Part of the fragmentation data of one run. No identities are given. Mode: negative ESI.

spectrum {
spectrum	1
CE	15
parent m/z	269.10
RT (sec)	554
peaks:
119.052 [10]
158.038 [9]
169.064 [6]
176.048 [9]
182.072 [8]
183.011 [100]
183.044 [7]
184.016 [8]
189.054 [8]
189.127 [10]
190.088 [10]
191.071 [27]
191.106 [7]
192.113 [7]
193.086 [12]
197.028 [17]
199.112 [9]
203.179 [8]
209.097 [8]
210.033 [19]
211.039 [8]
212.049 [8]
213.092 [7]
215.066 [6]
221.035 [7]
223.025 [7]
223.042 [7]
224.047 [8]
225.036 [7]
225.051 [14]
226.048 [6]
229.086 [7]
238.062 [6]
239.069 [9]
254.097 [7]
269.103 [10]
}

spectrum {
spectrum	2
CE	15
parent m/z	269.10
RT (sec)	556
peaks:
79.956 [12]
96.959 [12]
109.066 [18]
119.050 [12]
141.091 [9]
147.081 [12]
165.982 [12]
173.093 [9]
181.160 [9]
182.966 [14]
183.011 [100]
183.086 [10]
184.017 [20]
185.008 [18]
189.093 [13]
189.127 [22]
191.071 [45]
196.086 [10]
197.027 [26]
199.117 [11]
202.025 [10]
209.098 [9]
211.023 [11]
212.053 [13]
212.117 [12]
213.092 [13]
216.114 [13]
223.042 [12]
225.041 [9]
225.131 [23]
226.099 [13]
238.064 [13]
239.002 [18]
241.052 [17]
254.129 [10]
269.100 [16]
}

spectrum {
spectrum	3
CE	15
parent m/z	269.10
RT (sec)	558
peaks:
125.098 [11]
147.081 [24]
149.063 [16]
157.200 [13]
159.046 [18]
159.080 [10]
163.075 [14]
165.982 [11]
167.048 [11]
169.071 [12]
171.994 [10]
179.143 [10]
183.011 [100]
183.080 [14]
184.017 [29]
184.122 [10]
185.023 [14]
186.060 [11]
189.092 [18]
189.127 [25]
191.071 [42]
193.052 [18]
197.028 [49]
197.037 [13]
198.077 [10]
199.076 [12]
199.115 [13]
201.126 [13]
213.091 [13]
224.043 [17]
224.985 [15]
225.038 [15]
225.051 [32]
225.093 [31]
241.089 [14]
257.116 [15]
}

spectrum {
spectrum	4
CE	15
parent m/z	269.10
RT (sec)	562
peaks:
127.113 [15]
147.079 [18]
148.086 [14]
155.106 [15]
157.062 [12]
171.080 [20]
174.108 [11]
183.011 [100]
184.018 [11]
184.083 [17]
186.068 [12]
189.058 [12]
189.091 [20]
189.127 [27]
190.091 [13]
191.034 [11]
191.070 [38]
191.106 [12]
197.029 [29]
197.048 [12]
207.138 [21]
207.179 [15]
209.154 [13]
209.190 [11]
224.046 [15]
225.041 [11]
225.134 [11]
227.040 [14]
227.110 [11]
239.002 [14]
240.008 [14]
243.139 [14]
253.052 [10]
256.075 [11]
266.963 [11]
269.101 [25]
}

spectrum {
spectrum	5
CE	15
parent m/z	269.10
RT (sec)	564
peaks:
119.049 [32]
133.065 [24]
134.037 [16]
139.112 [16]
147.081 [33]
148.051 [14]
183.011 [100]
183.118 [19]
184.015 [14]
189.055 [21]
189.130 [40]
191.071 [55]
193.122 [14]
197.028 [51]
198.065 [14]
205.158 [18]
209.026 [25]
210.032 [29]
211.046 [14]
211.053 [18]
213.019 [17]
213.093 [16]
224.046 [34]
224.987 [16]
225.060 [19]
225.992 [21]
227.032 [16]
227.105 [14]
229.123 [25]
239.001 [42]
241.053 [14]
253.121 [14]
254.151 [16]
256.113 [19]
256.143 [19]
269.101 [17]
}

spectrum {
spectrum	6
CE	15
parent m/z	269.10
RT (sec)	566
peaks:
133.065 [23]
147.079 [27]
155.989 [21]
159.045 [17]
161.024 [20]
173.060 [17]
174.031 [15]
183.011 [100]
184.015 [13]
187.074 [15]
189.091 [42]
189.129 [28]
191.069 [24]
193.122 [19]
196.993 [14]
197.026 [52]
205.163 [28]
209.098 [21]
211.042 [17]
212.074 [13]
215.002 [13]
223.168 [25]
224.986 [22]
225.040 [34]
225.055 [22]
225.093 [15]
225.126 [29]
225.996 [14]
227.068 [17]
227.106 [26]
227.145 [18]
229.123 [18]
238.064 [23]
253.182 [15]
257.117 [14]
269.102 [23]
}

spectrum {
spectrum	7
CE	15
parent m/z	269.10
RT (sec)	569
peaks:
119.047 [16]
145.066 [23]
147.082 [36]
153.129 [16]
171.101 [21]
183.011 [100]
184.016 [22]
187.069 [13]
189.053 [14]
189.092 [16]
189.129 [27]
191.072 [35]
193.049 [12]
197.028 [44]
198.001 [14]
199.976 [16]
207.138 [25]
207.176 [15]
211.026 [14]
211.041 [26]
212.033 [13]
212.051 [15]
223.171 [19]
225.053 [12]
225.129 [12]
225.186 [13]
225.991 [28]
226.216 [15]
227.102 [18]
229.160 [17]
238.062 [18]
239.001 [15]
241.087 [17]
251.166 [24]
253.120 [13]
269.104 [21]
}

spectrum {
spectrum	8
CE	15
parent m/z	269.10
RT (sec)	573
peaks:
96.961 [21]
119.051 [22]
125.097 [14]
133.066 [20]
143.049 [13]
145.028 [13]
145.065 [49]
147.081 [14]
156.057 [15]
162.032 [15]
169.066 [23]
178.062 [15]
181.065 [14]
183.011 [100]
183.081 [61]
185.059 [11]
189.092 [18]
189.127 [18]
191.071 [28]
196.991 [16]
197.027 [30]
207.175 [13]
209.028 [12]
209.154 [23]
224.011 [11]
224.985 [27]
225.059 [13]
225.128 [13]
225.994 [61]
227.070 [22]
227.106 [15]
227.144 [12]
229.124 [11]
239.143 [25]
251.162 [16]
269.099 [18]
}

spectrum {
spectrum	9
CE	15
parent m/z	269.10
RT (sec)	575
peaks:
79.957 [17]
119.050 [24]
133.066 [13]
143.048 [30]
145.065 [83]
158.072 [16]
159.079 [15]
161.024 [17]
162.032 [19]
169.065 [21]
171.079 [21]
172.085 [12]
181.157 [12]
183.012 [82]
183.082 [100]
189.052 [28]
189.091 [18]
189.129 [38]
191.072 [42]
196.990 [15]
197.026 [42]
199.112 [16]
207.174 [24]
209.155 [15]
211.113 [12]
224.985 [19]
224.991 [13]
225.088 [17]
225.993 [74]
226.220 [15]
226.999 [14]
227.142 [12]
237.129 [17]
239.142 [29]
253.158 [15]
269.100 [23]
}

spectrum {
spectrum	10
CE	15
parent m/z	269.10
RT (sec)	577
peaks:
96.959 [33]
113.095 [16]
133.064 [19]
147.080 [18]
155.108 [15]
156.057 [14]
159.044 [20]
162.031 [26]
181.159 [17]
183.012 [100]
184.017 [23]
189.054 [15]
189.091 [58]
189.127 [24]
191.071 [66]
193.083 [18]
193.123 [24]
197.027 [43]
197.153 [15]
198.032 [18]
209.156 [25]
211.041 [22]
211.051 [15]
213.022 [24]
213.053 [24]
224.014 [20]
225.054 [17]
225.187 [21]
225.993 [80]
226.065 [17]
226.217 [53]
227.143 [26]
227.165 [23]
251.163 [26]
253.055 [15]
269.103 [17]
}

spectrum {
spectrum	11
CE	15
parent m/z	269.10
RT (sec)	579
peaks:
96.960 [26]
115.075 [14]
119.050 [14]
129.068 [14]
139.113 [13]
151.112 [12]
157.122 [16]
161.021 [11]
170.035 [11]
181.159 [11]
183.011 [100]
184.013 [11]
185.094 [10]
189.092 [31]
189.125 [22]
191.069 [43]
193.052 [18]
196.991 [15]
197.026 [20]
207.139 [18]
207.174 [16]
209.150 [21]
209.158 [14]
211.076 [15]
211.111 [20]
213.022 [12]
214.029 [14]
224.985 [25]
225.021 [20]
225.991 [57]
226.218 [29]
227.069 [11]
227.105 [14]
227.143 [19]
229.161 [10]
266.963 [17]
}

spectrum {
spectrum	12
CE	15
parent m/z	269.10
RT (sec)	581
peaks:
96.960 [29]
119.048 [22]
130.043 [16]
133.065 [16]
147.081 [20]
151.114 [12]
161.022 [12]
162.032 [16]
171.045 [13]
175.038 [12]
183.012 [100]
183.080 [11]
189.054 [17]
189.090 [32]
191.068 [32]
191.108 [13]
193.161 [15]
196.990 [26]
197.027 [80]
198.031 [13]
199.008 [19]
207.136 [16]
211.005 [16]
211.021 [16]
212.049 [16]
216.113 [11]
225.054 [11]
225.993 [61]
226.086 [17]
227.145 [32]
228.145 [13]
241.123 [11]
253.086 [13]
267.067 [12]
269.101 [16]
}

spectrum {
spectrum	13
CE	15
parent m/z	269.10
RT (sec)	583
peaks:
79.956 [21]
96.959 [36]
113.098 [10]
119.049 [26]
122.034 [10]
147.080 [18]
151.112 [10]
161.024 [10]
181.161 [14]
183.011 [100]
184.018 [11]
184.056 [10]
184.992 [10]
189.091 [45]
189.129 [15]
191.071 [35]
196.991 [15]
197.027 [88]
198.027 [19]
199.034 [12]
207.173 [24]
208.974 [15]
209.061 [19]
211.073 [11]
213.025 [12]
224.986 [29]
225.147 [16]
225.993 [48]
226.045 [10]
226.070 [16]
227.164 [11]
229.086 [12]
229.160 [20]
251.163 [11]
266.962 [13]
269.103 [20]
}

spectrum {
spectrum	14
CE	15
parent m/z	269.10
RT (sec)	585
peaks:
96.959 [24]
119.050 [27]
125.096 [13]
129.089 [13]
133.067 [23]
147.080 [18]
161.057 [13]
162.032 [18]
165.127 [13]
173.060 [18]
181.158 [18]
183.010 [91]
184.015 [17]
189.092 [34]
191.070 [43]
191.144 [15]
197.026 [100]
197.089 [13]
198.033 [25]
207.177 [17]
211.043 [17]
211.080 [13]
213.019 [27]
214.049 [22]
224.055 [13]
224.985 [25]
225.057 [18]
225.127 [13]
225.990 [29]
227.108 [13]
227.141 [17]
243.067 [13]
252.196 [22]
253.177 [18]
266.960 [14]
269.099 [16]
}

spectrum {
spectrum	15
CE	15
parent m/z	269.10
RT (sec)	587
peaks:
96.959 [35]
119.051 [20]
123.082 [15]
133.064 [23]
143.049 [13]
147.080 [14]
162.032 [21]
175.041 [13]
181.159 [13]
183.011 [91]
185.096 [13]
189.092 [51]
191.071 [32]
191.144 [15]
195.137 [13]
196.992 [15]
197.028 [100]
198.033 [30]
199.077 [16]
207.175 [17]
209.190 [58]
211.042 [34]
213.023 [16]
215.106 [13]
224.986 [22]
225.060 [19]
225.089 [13]
225.152 [20]
225.994 [36]
227.144 [17]
227.162 [15]
229.123 [23]
239.074 [13]
242.053 [13]
253.086 [17]
253.179 [20]
}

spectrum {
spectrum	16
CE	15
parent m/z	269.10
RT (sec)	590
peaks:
79.956 [9]
96.960 [13]
113.098 [6]
119.048 [6]
123.081 [7]
129.090 [6]
133.065 [8]
157.064 [7]
172.052 [7]
173.096 [6]
181.159 [9]
183.012 [42]
185.096 [18]
189.092 [24]
191.071 [22]
196.990 [8]
197.027 [100]
198.032 [17]
198.038 [7]
201.128 [7]
207.173 [8]
209.155 [6]
211.042 [12]
213.020 [9]
223.169 [9]
224.984 [10]
225.058 [6]
225.128 [10]
225.150 [11]
225.995 [13]
226.064 [9]
227.071 [8]
229.123 [42]
229.160 [6]
251.165 [10]
253.089 [12]
}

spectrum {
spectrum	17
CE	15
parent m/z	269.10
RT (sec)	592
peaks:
96.960 [19]
119.050 [6]
133.065 [15]
139.112 [17]
147.080 [11]
157.065 [10]
173.060 [6]
179.143 [7]
181.159 [12]
183.012 [53]
184.014 [12]
185.098 [11]
187.076 [7]
189.091 [39]
189.128 [6]
191.071 [13]
191.141 [7]
196.990 [8]
197.027 [100]
198.033 [21]
207.175 [12]
211.043 [6]
211.112 [9]
212.049 [8]
213.022 [8]
224.984 [11]
225.057 [8]
225.183 [6]
225.993 [13]
227.107 [6]
227.142 [10]
227.165 [6]
229.123 [39]
229.159 [7]
251.163 [12]
269.101 [12]
}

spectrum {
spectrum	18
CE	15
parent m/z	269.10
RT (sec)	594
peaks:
119.049 [8]
123.080 [6]
129.092 [7]
133.066 [11]
141.127 [5]
162.032 [6]
173.060 [8]
183.012 [30]
184.018 [5]
189.054 [6]
189.091 [45]
190.094 [9]
191.070 [17]
191.143 [5]
195.119 [6]
197.027 [100]
198.032 [28]
199.038 [8]
199.075 [5]
207.140 [5]
207.172 [5]
209.154 [9]
211.043 [10]
211.170 [5]
213.023 [12]
213.090 [5]
223.171 [6]
224.985 [7]
225.057 [6]
225.994 [13]
227.107 [7]
229.122 [20]
241.122 [5]
251.165 [10]
266.962 [8]
269.100 [8]
}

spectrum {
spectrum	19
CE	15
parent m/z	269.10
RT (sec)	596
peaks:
96.959 [8]
133.067 [7]
165.128 [5]
171.046 [8]
181.158 [14]
183.012 [49]
184.015 [6]
184.140 [6]
189.055 [6]
189.091 [56]
189.127 [6]
190.094 [8]
191.068 [7]
191.145 [11]
193.086 [7]
193.122 [5]
195.119 [6]
197.027 [100]
198.035 [22]
199.023 [12]
199.040 [5]
201.127 [5]
205.158 [6]
206.161 [6]
207.175 [8]
211.042 [12]
211.112 [7]
213.022 [11]
225.127 [6]
225.186 [5]
225.993 [11]
227.106 [7]
227.142 [8]
229.123 [15]
239.073 [5]
251.164 [5]
}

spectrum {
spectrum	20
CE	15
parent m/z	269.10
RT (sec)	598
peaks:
119.050 [6]
133.065 [11]
143.049 [22]
145.066 [67]
146.068 [7]
147.082 [5]
157.067 [5]
158.073 [4]
159.081 [9]
161.025 [4]
162.030 [5]
169.066 [5]
173.060 [5]
183.011 [32]
183.081 [22]
184.089 [5]
185.098 [7]
189.091 [36]
191.072 [12]
191.147 [4]
197.027 [100]
198.032 [16]
198.037 [10]
199.112 [14]
207.173 [4]
211.040 [5]
211.113 [4]
213.023 [8]
213.093 [4]
224.986 [5]
225.186 [7]
225.994 [8]
227.146 [5]
229.121 [5]
251.165 [7]
253.125 [8]
}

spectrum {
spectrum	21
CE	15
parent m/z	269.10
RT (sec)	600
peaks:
119.049 [5]
123.081 [3]
133.065 [8]
143.049 [20]
145.065 [100]
146.069 [12]
147.082 [3]
156.057 [3]
158.072 [3]
159.044 [3]
159.080 [15]
169.064 [3]
171.081 [7]
173.060 [5]
183.012 [21]
183.081 [21]
184.088 [6]
189.092 [18]
190.097 [5]
191.071 [6]
193.160 [4]
197.027 [63]
197.098 [4]
198.033 [13]
199.023 [5]
199.113 [3]
211.043 [4]
224.985 [3]
225.092 [3]
225.129 [3]
225.184 [3]
225.993 [7]
227.144 [3]
229.123 [3]
253.123 [11]
254.127 [3]
}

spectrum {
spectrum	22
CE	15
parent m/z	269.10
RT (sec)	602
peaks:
96.960 [6]
119.051 [7]
133.065 [11]
143.050 [6]
145.065 [49]
146.069 [7]
147.079 [4]
157.065 [5]
159.044 [5]
159.081 [11]
161.025 [4]
171.082 [5]
173.060 [13]
181.158 [5]
183.011 [31]
183.080 [7]
184.018 [6]
189.054 [4]
189.091 [39]
190.095 [8]
191.070 [8]
191.145 [7]
193.159 [4]
197.027 [100]
198.033 [29]
199.024 [5]
205.158 [5]
206.162 [5]
207.176 [18]
211.041 [6]
213.022 [4]
224.986 [4]
225.185 [7]
225.993 [9]
227.143 [7]
253.124 [9]
}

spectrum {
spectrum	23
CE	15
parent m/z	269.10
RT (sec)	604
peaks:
96.959 [6]
119.050 [7]
130.042 [4]
133.065 [19]
147.082 [5]
159.044 [5]
171.081 [5]
173.061 [5]
181.159 [11]
183.011 [22]
184.018 [6]
189.092 [51]
190.094 [7]
191.144 [4]
193.102 [6]
195.120 [3]
196.993 [4]
197.028 [100]
198.033 [28]
199.025 [8]
205.159 [5]
207.175 [12]
209.098 [4]
211.041 [4]
211.074 [4]
211.109 [5]
212.053 [3]
213.053 [5]
223.167 [4]
224.987 [6]
225.186 [10]
225.191 [4]
225.993 [7]
227.142 [10]
251.164 [4]
269.100 [5]
}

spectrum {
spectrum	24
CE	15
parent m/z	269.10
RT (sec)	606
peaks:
96.959 [4]
119.050 [5]
133.066 [11]
134.070 [3]
135.042 [3]
159.045 [6]
167.144 [4]
170.003 [3]
173.060 [8]
181.159 [7]
183.011 [29]
189.092 [36]
190.095 [3]
191.072 [6]
191.146 [3]
193.159 [3]
197.027 [100]
198.034 [26]
199.022 [6]
205.160 [4]
207.174 [8]
209.133 [3]
209.154 [3]
211.042 [4]
213.024 [5]
225.058 [5]
225.127 [5]
225.185 [6]
225.994 [4]
226.189 [3]
226.991 [3]
227.107 [3]
227.144 [6]
240.081 [3]
254.099 [3]
266.963 [5]
}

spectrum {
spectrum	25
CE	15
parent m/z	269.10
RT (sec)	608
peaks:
79.957 [5]
96.960 [3]
133.064 [8]
141.094 [3]
147.080 [3]
159.045 [3]
161.095 [3]
173.061 [5]
181.158 [5]
183.012 [26]
183.082 [2]
184.017 [4]
189.056 [3]
189.091 [32]
190.096 [9]
191.070 [4]
191.144 [5]
196.991 [3]
197.027 [100]
198.034 [20]
199.024 [6]
199.112 [9]
201.127 [11]
205.077 [3]
205.158 [4]
207.141 [3]
207.174 [5]
209.152 [4]
211.041 [5]
224.987 [4]
225.092 [2]
225.186 [5]
227.112 [3]
227.143 [3]
251.166 [3]
266.966 [3]
}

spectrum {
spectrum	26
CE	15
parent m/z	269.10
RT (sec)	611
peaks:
96.959 [3]
99.081 [4]
109.065 [4]
133.065 [10]
139.113 [3]
151.113 [3]
159.043 [6]
173.061 [12]
176.083 [3]
181.158 [5]
183.011 [33]
184.017 [8]
186.106 [3]
189.092 [30]
191.071 [6]
191.144 [4]
197.028 [100]
197.996 [4]
198.033 [26]
199.019 [3]
201.129 [8]
205.159 [3]
207.175 [14]
208.180 [3]
209.191 [3]
211.043 [3]
211.076 [3]
213.025 [3]
213.057 [3]
225.186 [8]
225.994 [4]
227.110 [4]
227.145 [5]
253.142 [3]
254.094 [3]
266.965 [3]
}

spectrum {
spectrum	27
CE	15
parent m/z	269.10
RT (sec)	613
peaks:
119.050 [8]
133.066 [8]
147.080 [4]
159.046 [3]
160.050 [4]
162.030 [3]
169.085 [3]
173.059 [3]
175.943 [4]
179.145 [3]
181.157 [2]
183.012 [25]
184.013 [3]
184.018 [10]
189.053 [3]
189.092 [37]
190.095 [7]
191.074 [4]
191.142 [3]
193.086 [4]
196.990 [4]
197.027 [100]
198.033 [24]
198.041 [3]
199.025 [7]
199.114 [3]
205.161 [4]
207.175 [18]
208.976 [3]
209.189 [3]
223.173 [3]
224.174 [4]
225.186 [13]
225.990 [2]
227.107 [3]
227.141 [2]
}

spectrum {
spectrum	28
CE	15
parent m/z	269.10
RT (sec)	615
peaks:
113.097 [5]
119.049 [7]
133.064 [16]
134.071 [5]
147.080 [4]
153.129 [5]
157.125 [5]
159.045 [7]
162.034 [3]
169.086 [9]
173.061 [5]
181.159 [5]
183.011 [37]
184.018 [9]
189.056 [6]
189.091 [39]
190.094 [4]
191.070 [7]
191.143 [6]
197.027 [100]
198.032 [11]
198.038 [5]
199.028 [5]
205.160 [6]
207.174 [27]
208.178 [5]
209.153 [7]
211.042 [6]
211.076 [5]
224.986 [6]
225.005 [4]
225.185 [9]
225.992 [6]
226.061 [3]
229.088 [4]
253.918 [4]
}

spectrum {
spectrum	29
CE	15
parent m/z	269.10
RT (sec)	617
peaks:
113.096 [12]
133.065 [5]
151.112 [9]
158.037 [4]
159.045 [6]
167.025 [3]
169.100 [4]
169.159 [6]
173.059 [5]
181.160 [8]
183.012 [34]
184.015 [4]
184.021 [3]
189.092 [28]
190.094 [4]
191.072 [5]
197.027 [100]
198.032 [24]
199.022 [4]
199.032 [6]
201.053 [3]
205.161 [10]
207.134 [4]
207.175 [37]
208.178 [7]
209.191 [4]
211.044 [4]
211.111 [4]
212.085 [3]
224.175 [4]
224.986 [7]
225.131 [5]
225.185 [22]
225.993 [4]
251.164 [10]
253.123 [4]
}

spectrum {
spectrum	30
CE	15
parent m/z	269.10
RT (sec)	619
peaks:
113.096 [33]
114.100 [5]
133.065 [10]
141.091 [5]
143.069 [5]
147.081 [5]
151.112 [28]
153.092 [5]
159.044 [6]
169.158 [8]
173.060 [5]
181.160 [10]
183.012 [38]
184.016 [12]
189.088 [15]
189.094 [19]
190.095 [5]
191.070 [7]
196.991 [5]
197.027 [100]
197.190 [20]
198.033 [21]
199.114 [5]
203.142 [7]
205.159 [13]
207.175 [74]
208.180 [14]
209.191 [6]
223.170 [14]
224.172 [10]
225.128 [4]
225.183 [10]
225.188 [12]
227.109 [8]
251.165 [16]
266.965 [4]
}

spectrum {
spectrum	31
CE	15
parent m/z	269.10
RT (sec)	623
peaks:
97.065 [8]
113.097 [41]
119.049 [7]
133.066 [7]
143.071 [16]
149.096 [7]
151.112 [13]
169.159 [8]
173.059 [10]
175.945 [8]
180.146 [7]
181.160 [7]
183.012 [52]
183.081 [8]
183.173 [7]
184.017 [11]
189.092 [56]
191.072 [7]
193.156 [6]
197.027 [94]
197.191 [15]
198.030 [38]
199.024 [9]
199.114 [7]
205.159 [15]
207.175 [100]
208.177 [11]
209.191 [13]
223.170 [14]
224.174 [25]
224.984 [8]
225.173 [8]
225.186 [35]
251.165 [20]
253.158 [8]
269.099 [7]
}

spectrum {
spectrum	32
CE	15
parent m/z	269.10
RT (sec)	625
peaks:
113.097 [18]
125.097 [7]
127.112 [7]
135.048 [9]
139.112 [10]
143.071 [7]
151.115 [14]
169.123 [8]
169.158 [9]
171.044 [7]
181.161 [13]
183.011 [47]
189.055 [11]
189.092 [83]
190.096 [26]
191.072 [18]
191.106 [7]
197.027 [100]
197.189 [10]
198.029 [13]
198.037 [9]
205.160 [10]
206.163 [14]
207.174 [68]
209.157 [7]
209.191 [28]
223.173 [9]
224.174 [25]
225.174 [7]
225.186 [45]
227.141 [8]
227.149 [7]
238.998 [8]
251.164 [19]
253.181 [8]
266.966 [13]
}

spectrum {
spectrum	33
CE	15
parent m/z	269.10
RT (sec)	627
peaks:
79.956 [11]
113.096 [12]
149.026 [5]
159.045 [8]
173.058 [6]
180.147 [5]
183.012 [40]
184.014 [11]
186.063 [5]
189.091 [57]
190.095 [7]
191.069 [8]
191.107 [10]
197.027 [100]
197.153 [7]
197.190 [10]
198.028 [12]
198.035 [19]
201.128 [8]
205.161 [11]
207.175 [59]
208.178 [16]
208.977 [13]
209.157 [7]
209.190 [29]
210.959 [6]
213.090 [7]
223.169 [14]
224.172 [20]
224.988 [7]
225.185 [54]
225.994 [17]
226.191 [6]
227.144 [15]
252.949 [5]
266.963 [10]
}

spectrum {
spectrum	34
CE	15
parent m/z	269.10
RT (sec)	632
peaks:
125.097 [16]
127.111 [27]
127.115 [9]
133.066 [13]
135.079 [8]
143.109 [7]
153.092 [14]
153.128 [10]
154.132 [7]
167.072 [7]
171.102 [18]
172.054 [9]
173.061 [7]
181.159 [16]
183.012 [49]
189.092 [49]
190.087 [10]
191.070 [13]
194.163 [7]
197.027 [47]
198.034 [13]
205.160 [9]
207.176 [45]
208.179 [14]
209.191 [99]
210.193 [12]
223.169 [9]
224.987 [17]
225.186 [100]
225.991 [12]
226.188 [17]
227.143 [16]
227.165 [8]
227.200 [9]
253.180 [23]
253.917 [7]
}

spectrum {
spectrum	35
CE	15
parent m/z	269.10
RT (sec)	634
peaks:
119.049 [10]
125.096 [12]
127.113 [40]
143.106 [12]
153.091 [15]
159.080 [21]
161.023 [13]
171.082 [9]
171.099 [11]
171.104 [17]
173.059 [10]
179.147 [9]
181.158 [10]
183.011 [32]
189.092 [67]
190.095 [9]
191.070 [12]
197.027 [46]
198.032 [9]
205.161 [16]
207.176 [57]
208.180 [11]
209.154 [13]
209.191 [100]
210.192 [22]
223.170 [20]
224.172 [25]
225.185 [98]
227.143 [12]
227.204 [19]
253.159 [10]
253.180 [41]
253.919 [9]
255.141 [10]
255.900 [10]
266.961 [12]
}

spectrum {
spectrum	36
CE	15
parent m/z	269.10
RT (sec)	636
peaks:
117.045 [6]
119.048 [6]
119.052 [6]
125.096 [11]
147.083 [6]
150.069 [7]
153.094 [7]
159.045 [8]
159.080 [17]
161.096 [7]
171.102 [14]
183.013 [28]
184.019 [7]
184.054 [6]
189.093 [49]
195.173 [7]
197.026 [44]
197.061 [6]
198.038 [6]
205.160 [7]
207.174 [46]
208.180 [20]
209.056 [6]
209.189 [47]
210.196 [9]
223.172 [10]
223.911 [6]
224.176 [15]
225.185 [100]
226.188 [12]
226.983 [6]
227.110 [7]
229.159 [14]
243.137 [6]
253.179 [10]
256.073 [7]
}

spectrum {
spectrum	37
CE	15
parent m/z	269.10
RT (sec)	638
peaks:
99.081 [10]
111.080 [9]
137.097 [6]
159.082 [11]
169.086 [7]
172.053 [6]
173.060 [8]
175.075 [7]
179.144 [9]
181.159 [11]
183.011 [23]
184.016 [9]
189.092 [58]
191.071 [8]
191.107 [9]
193.086 [6]
195.175 [9]
196.989 [7]
197.028 [44]
205.122 [6]
207.177 [36]
208.177 [15]
209.159 [6]
209.190 [43]
210.956 [11]
213.090 [6]
224.984 [9]
225.186 [100]
225.993 [7]
226.187 [9]
227.143 [11]
227.201 [7]
241.092 [6]
251.165 [19]
253.919 [8]
253.944 [7]
}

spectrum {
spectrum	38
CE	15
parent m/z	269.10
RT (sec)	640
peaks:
111.081 [6]
113.097 [11]
119.051 [6]
143.106 [6]
147.080 [7]
153.091 [6]
162.030 [11]
171.102 [6]
173.061 [7]
174.067 [7]
175.942 [6]
179.142 [10]
183.012 [25]
184.018 [9]
188.941 [6]
189.092 [53]
190.099 [6]
191.071 [11]
197.026 [27]
197.189 [7]
207.176 [33]
208.175 [7]
209.190 [25]
223.170 [15]
224.984 [12]
225.186 [100]
225.996 [13]
226.189 [22]
227.141 [11]
227.148 [13]
227.200 [15]
229.158 [6]
251.164 [9]
253.920 [10]
255.901 [10]
266.965 [9]
}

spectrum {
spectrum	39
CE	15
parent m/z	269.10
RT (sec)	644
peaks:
113.096 [12]
115.075 [9]
125.099 [14]
127.113 [60]
153.091 [40]
157.065 [13]
159.045 [9]
171.102 [90]
172.103 [10]
173.057 [10]
183.011 [39]
183.177 [11]
184.016 [10]
189.091 [68]
190.096 [12]
191.067 [12]
197.027 [27]
207.175 [31]
208.172 [11]
208.896 [12]
209.190 [72]
210.196 [10]
223.171 [17]
225.127 [9]
225.186 [100]
225.995 [16]
226.189 [11]
227.067 [11]
227.142 [13]
227.147 [16]
227.199 [28]
253.158 [20]
254.891 [18]
255.901 [11]
256.887 [10]
266.963 [9]
}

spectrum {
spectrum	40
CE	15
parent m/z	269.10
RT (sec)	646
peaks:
79.957 [6]
96.959 [8]
125.096 [19]
125.100 [6]
127.113 [68]
136.016 [8]
143.050 [7]
153.090 [18]
167.030 [6]
171.103 [91]
171.138 [7]
175.942 [7]
183.010 [16]
189.091 [54]
190.094 [8]
191.071 [11]
195.172 [7]
197.025 [11]
197.030 [14]
197.155 [8]
198.035 [8]
205.159 [6]
207.176 [29]
209.191 [50]
223.169 [7]
225.150 [7]
225.186 [100]
225.996 [9]
226.027 [6]
226.191 [13]
227.143 [14]
227.200 [19]
251.164 [12]
253.163 [6]
254.131 [7]
255.900 [6]
}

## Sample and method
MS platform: Waters SYNAPT G2-S
